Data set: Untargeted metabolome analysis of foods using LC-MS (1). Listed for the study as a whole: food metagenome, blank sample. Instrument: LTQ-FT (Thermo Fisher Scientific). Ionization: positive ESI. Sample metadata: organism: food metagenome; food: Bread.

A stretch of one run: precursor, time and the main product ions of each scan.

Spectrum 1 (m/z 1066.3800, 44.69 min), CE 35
655.5838 26
712.5419 40
792.6041 25
881.2700 23
915.4711 29
931.5431 28
951.4188 65
952.4587 46
987.4641 31
993.6555 22
1004.1842 31
1012.0165 23
1037.8496 22
1038.6429 26
1042.5697 52
1044.8834 24
1048.4393 100
1050.3599 47

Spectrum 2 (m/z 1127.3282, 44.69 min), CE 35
677.5151 26
708.4632 30
794.6599 54
865.3330 16
958.9475 10
964.1427 16
996.1104 100
998.5381 63
1015.4724 7
1030.1310 21
1063.6848 7
1066.0463 20
1082.2361 21
1100.8279 75
1108.8740 91
1114.3494 64
1115.0985 51
1120.7224 40

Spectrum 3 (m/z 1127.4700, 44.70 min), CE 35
599.1039 25
724.5386 29
755.8691 25
829.7863 50
837.3846 36
910.6907 23
919.5652 38
998.2561 27
1014.3398 42
1044.4683 37
1052.4371 52
1056.1954 51
1059.8765 89
1071.9523 100
1072.6663 50
1087.3611 41
1105.9042 46
1109.5773 52

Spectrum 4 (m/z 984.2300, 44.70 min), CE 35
829.7400 23
836.6447 22
837.4749 21
877.4353 25
889.5740 21
891.6060 20
908.2616 22
927.0743 35
930.0251 29
934.3899 19
944.3005 53
958.7275 33
960.6028 21
961.4066 18
962.4973 27
963.6639 78
965.5942 23
969.2073 100

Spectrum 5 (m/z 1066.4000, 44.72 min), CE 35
415.5121 30
681.0562 31
820.6857 35
850.9142 27
943.5475 30
951.3806 85
979.4335 30
985.3765 34
1001.6799 100
1006.6941 27
1022.3947 28
1026.1829 28
1030.3987 27
1032.6993 40
1033.8402 55
1042.0093 51
1047.6251 25
1049.5720 60

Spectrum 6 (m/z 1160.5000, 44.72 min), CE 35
465.4050 16
790.5173 26
870.1398 31
886.4108 15
960.5812 20
963.4062 33
970.5735 18
1042.3386 28
1044.8743 80
1055.7236 45
1110.6040 20
1115.8748 18
1118.9111 23
1124.3871 36
1133.5356 24
1138.6079 22
1142.0272 100
1145.2954 62

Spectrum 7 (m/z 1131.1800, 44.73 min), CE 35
658.3917 18
669.3663 25
703.9081 11
746.6282 28
785.2675 25
903.4475 22
905.3861 29
908.7770 18
939.5272 10
957.7318 33
990.3215 15
1025.8066 47
1033.5249 47
1059.5626 51
1080.5745 20
1087.6490 18
1097.4485 100
1114.9666 15

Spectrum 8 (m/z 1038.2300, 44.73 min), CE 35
298.1882 78
410.0365 35
414.9713 43
441.4926 33
552.4718 60
588.9406 24
784.0397 31
796.9196 21
858.6278 41
892.3096 26
909.8619 35
928.4912 33
933.3788 64
943.2562 100
951.5527 19
1019.9492 67
1021.4937 73
1028.5610 22

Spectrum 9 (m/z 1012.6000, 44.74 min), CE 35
423.3708 28
553.1411 28
697.5823 30
765.9728 52
902.1489 100
920.1992 41
931.0204 31
934.8501 99
937.9141 41
940.4437 33
970.2260 42
971.1326 31
972.2126 32
976.8641 40
988.7130 46
994.3887 81
999.3052 54
1003.3330 63

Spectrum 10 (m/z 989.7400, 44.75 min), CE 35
597.6624 15
785.3564 35
876.9474 18
892.4244 16
897.3286 35
906.6917 35
921.7476 15
927.7981 19
945.6486 100
946.4819 14
951.5035 28
953.2700 21
961.9771 43
969.2037 16
972.5730 47
973.3619 18
974.8743 26
976.2117 42

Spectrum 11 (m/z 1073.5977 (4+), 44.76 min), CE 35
653.4157 33
797.6927 19
843.1346 28
864.1606 24
1032.5483 20
1033.2698 29
1056.1233 15
1201.8739 19
1207.9558 37
1213.8763 100
1286.6084 16
1295.4163 31
1304.3186 64
1920.2394 35
1942.2201 29
1965.6305 19
1994.1307 19
1999.2000 27

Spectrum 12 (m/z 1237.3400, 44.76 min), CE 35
369.1624 25
503.0724 27
629.3341 31
676.4138 42
916.5170 54
917.2946 31
1004.6635 55
1028.6285 25
1038.5341 91
1040.0643 70
1094.3181 46
1099.1136 34
1109.2229 37
1116.0023 90
1152.7040 32
1176.4377 100
1195.6372 61
1209.8580 52
